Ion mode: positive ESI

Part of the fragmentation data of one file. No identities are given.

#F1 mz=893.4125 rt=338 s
mz:
283.1694 301.1799 302.1832 347.1856 348.1888 364.2120 410.1941 425.1994 426.2030 427.1995 693.3639 694.3673 695.3701 710.3904 711.3940 715.3455 716.3493 885.4255 885.9273 893.4125
Rel. Int.:
49 759 166 1000 210 69 78 723 178 40 573 258 68 95 41 104 50 67 73 75

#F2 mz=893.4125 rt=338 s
mz:
217.1226 231.1019 241.1224 273.1850 283.1697 301.1801 302.1834 347.1852 373.1106 547.2346 609.2668 627.2761 637.2626 654.2697 655.2720 656.2761 700.2770 701.2781 702.2816 746.2819 747.2837 748.2875
Rel. Int.:
40 259 113 171 245 1000 133 57 45 46 92 73 91 44 226 74 55 228 64 103 462 98

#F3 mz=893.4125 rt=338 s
mz:
217.1226 231.1020 241.1225 259.1331 273.1853 283.1697 301.1802 302.1835 347.1854 373.1101 609.2668 627.2776 637.2634 654.2713 655.2723 656.2780 700.2783 701.2781 702.2848 746.2829 747.2840 748.2855
Rel. Int.:
44 281 122 44 172 248 1000 137 58 60 105 74 81 48 260 66 51 213 69 92 428 103

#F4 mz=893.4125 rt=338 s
mz:
217.1227 231.1019 241.1228 259.1343 273.1851 283.1696 301.1803 302.1832 347.1861 373.1099 609.2671 627.2782 637.2622 654.2726 655.2719 656.2767 700.2800 701.2781 702.2834 746.2794 747.2844 748.2875
Rel. Int.:
54 267 123 46 175 254 1000 135 57 61 103 74 100 58 242 68 52 215 53 87 447 90

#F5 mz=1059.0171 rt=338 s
mz:
231.1019 241.1225 273.1851 283.1696 301.1803 302.1836 308.1166 317.1225 338.1645 343.1562 352.1620 366.1593 366.6610 367.1609 375.1630 375.6663 386.6726 393.1586 421.1543 439.1642 539.2486 539.7501 540.2518 712.3378 712.8394 713.3403 731.3101 749.3217 750.3240
Rel. Int.:
86 66 70 91 194 43 46 135 52 48 50 1000 388 49 285 92 76 85 131 42 784 484 97 347 321 94 76 98 45

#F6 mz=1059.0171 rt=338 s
mz:
231.1019 241.1225 273.1852 283.1696 301.1802 317.1226 338.1639 352.1624 366.1592 366.6609 367.1623 375.1636 375.6664 386.6728 393.1586 421.1541 539.2484 539.7501 540.2515 712.3376 712.8394 713.3401 731.3101 749.3214 750.3231
Rel. Int.:
87 63 65 82 210 131 48 43 1000 380 58 266 101 70 68 98 694 424 71 300 301 74 78 118 43

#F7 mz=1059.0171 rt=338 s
mz:
231.1020 241.1226 273.1853 283.1695 301.1802 308.1155 317.1221 338.1643 343.1559 347.1533 352.1617 366.1592 366.6610 367.1610 375.1627 375.6663 386.6725 393.1589 421.1537 439.1649 539.2485 539.7501 540.2516 712.3376 712.8394 713.3406 731.3088 749.3225 750.3272
Rel. Int.:
101 71 71 108 228 44 129 58 44 52 49 990 397 48 279 100 98 91 140 45 1000 605 115 457 423 111 74 117 45

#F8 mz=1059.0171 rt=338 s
mz:
231.1019 241.1223 273.1854 283.1693 301.1805 308.1172 317.1218 338.1646 366.1593 366.6612 367.1557 375.1637 375.6671 386.6725 393.1599 421.1540 439.1655 539.2486 539.7501 540.2533 712.3376 712.8390 713.3381 731.3102 749.3214 750.3284
Rel. Int.:
109 74 79 91 246 48 79 45 1000 353 66 298 148 80 95 120 42 850 515 60 395 329 105 68 119 41

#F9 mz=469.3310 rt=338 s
mz:
92.0281 469.3305
Rel. Int.:
695 1000

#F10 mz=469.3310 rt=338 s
mz:
92.0279 469.3307
Rel. Int.:
494 1000

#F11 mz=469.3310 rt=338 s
mz:
92.0266 469.3276
Rel. Int.:
1000 753

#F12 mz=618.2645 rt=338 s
mz:
273.1849 283.1693 301.1798 302.1832 347.1855 348.1888 364.2120 410.1939 425.1994 426.2029
Rel. Int.:
80 48 761 157 1000 216 67 77 702 168

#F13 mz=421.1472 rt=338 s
mz:
420.1496 421.1472
Rel. Int.:
80 1000

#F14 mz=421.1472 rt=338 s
mz:
84.0811 92.0261 119.0489 147.0439 148.0473 267.0900 340.1166 421.1472
Rel. Int.:
63 42 126 1000 90 178 48 535

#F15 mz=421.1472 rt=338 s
mz:
84.0811 92.0268 119.0490 147.0439 148.0472 267.0901 421.1471
Rel. Int.:
56 57 144 1000 82 133 543

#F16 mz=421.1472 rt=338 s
mz:
84.0810 92.0282 119.0489 147.0439 148.0472 267.0900 340.1182 421.1475
Rel. Int.:
68 43 171 1000 106 168 41 553

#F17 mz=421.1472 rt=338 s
mz:
92.0273 119.0487 147.0439 148.0475 267.0900 421.1471
Rel. Int.:
99 230 1000 85 183 430

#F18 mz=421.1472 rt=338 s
mz:
92.0298 119.0494 147.0444 421.1450
Rel. Int.:
146 128 1000 261

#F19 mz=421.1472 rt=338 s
mz:
119.0486 147.0435 267.0892 421.1463
Rel. Int.:
116 1000 145 271

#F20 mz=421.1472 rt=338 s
mz:
147.0436 421.1460
Rel. Int.:
1000 374

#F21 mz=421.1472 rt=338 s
mz:
147.0439
Rel. Int.:
1000

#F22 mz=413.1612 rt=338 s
mz:
394.1883 395.1911 413.1612
Rel. Int.:
1000 151 121

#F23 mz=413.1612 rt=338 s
mz:
84.0812 92.0251 92.0313 119.0493 147.0440 173.0963 199.1121 204.1020 220.0277 227.1059 268.1112 332.1327 340.1444 341.1372 413.1617
Rel. Int.:
84 53 36 48 431 39 59 52 32 79 51 44 67 34 1000

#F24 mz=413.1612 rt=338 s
mz:
84.0809 92.0297 119.0491 147.0439 204.1028 268.1093 405.1118 413.1611
Rel. Int.:
96 57 57 423 66 82 57 1000

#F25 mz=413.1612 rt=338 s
mz:
84.0807 92.0254 147.0437 340.1428 413.1603
Rel. Int.:
85 108 415 149 1000

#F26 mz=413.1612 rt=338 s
mz:
147.0442 340.1455 413.1632
Rel. Int.:
456 168 1000

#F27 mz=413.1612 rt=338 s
mz:
92.0283 147.0444 227.1080 340.1442 413.1623
Rel. Int.:
311 382 145 180 1000

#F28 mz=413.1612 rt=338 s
mz:
147.0442 413.1618
Rel. Int.:
544 1000

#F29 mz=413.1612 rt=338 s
mz:
92.0262 147.0439 331.6296 413.1612
Rel. Int.:
156 494 150 1000

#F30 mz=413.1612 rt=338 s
mz:
92.0257 413.1575
Rel. Int.:
444 1000

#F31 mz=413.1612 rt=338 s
mz:
147.0435
Rel. Int.:
1000

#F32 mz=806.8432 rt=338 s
mz:
394.1883 395.1911 413.1612 421.1473 452.1685 641.3321 787.3687 788.3718 789.3749 806.8432
Rel. Int.:
1000 151 121 77 77 63 762 421 121 51

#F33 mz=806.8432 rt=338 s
mz:
119.0481 147.0440 148.0463 204.1018 205.1044 268.1086 275.1748 332.1315 340.1436 341.1358 405.1134 413.1611 413.6626 414.1659 423.1208 424.1267 441.1334 488.1854 495.2961 533.2438 641.3325 642.3428 679.2800 680.2825 733.3256 733.8265 734.3266 806.8440
Rel. Int.:
37 288 21 174 21 45 89 38 38 36 64 252 135 23 86 22 47 51 52 52 119 57 70 20 64 83 35 1000

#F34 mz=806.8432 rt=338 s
mz:
119.0485 147.0439 148.0466 204.1018 268.1086 275.1758 332.1324 405.1104 413.1607 413.6634 423.1201 441.1331 488.1860 495.2947 641.3344 642.3370 679.2784 733.3224 733.8303 734.3311 806.8442
Rel. Int.:
35 301 35 152 55 90 43 36 228 152 80 55 48 69 123 65 89 74 61 51 1000

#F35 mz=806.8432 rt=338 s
mz:
147.0439 204.1014 268.1086 275.1752 332.1311 340.1429 341.1393 405.1118 413.1604 413.6628 423.1233 441.1335 488.1836 495.2958 533.2375 641.3348 642.3385 679.2755 680.2842 733.3241 733.8267 734.3257 806.8443
Rel. Int.:
320 242 28 91 54 34 35 51 313 191 64 54 41 56 31 103 80 99 37 62 87 51 1000

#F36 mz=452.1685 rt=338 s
mz:
394.1883 395.1911 413.1612 421.1473 452.1685
Rel. Int.:
1000 151 121 77 77

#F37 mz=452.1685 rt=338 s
mz:
84.0811 147.0439 204.1016 268.1093 332.1319 413.1615 413.6632 422.1664
Rel. Int.:
57 320 47 64 43 1000 515 53

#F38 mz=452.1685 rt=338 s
mz:
84.0810 147.0439 204.1013 268.1084 413.1613 413.6629 422.1661
Rel. Int.:
48 310 51 59 1000 517 58

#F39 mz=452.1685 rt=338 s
mz:
84.0811 147.0439 413.1615 413.6631 422.1672
Rel. Int.:
57 283 1000 511 48

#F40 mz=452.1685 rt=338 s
mz:
84.0810 147.0438 204.1021 268.1091 332.1321 413.1615 413.6631 422.1658
Rel. Int.:
69 307 51 49 46 1000 525 80
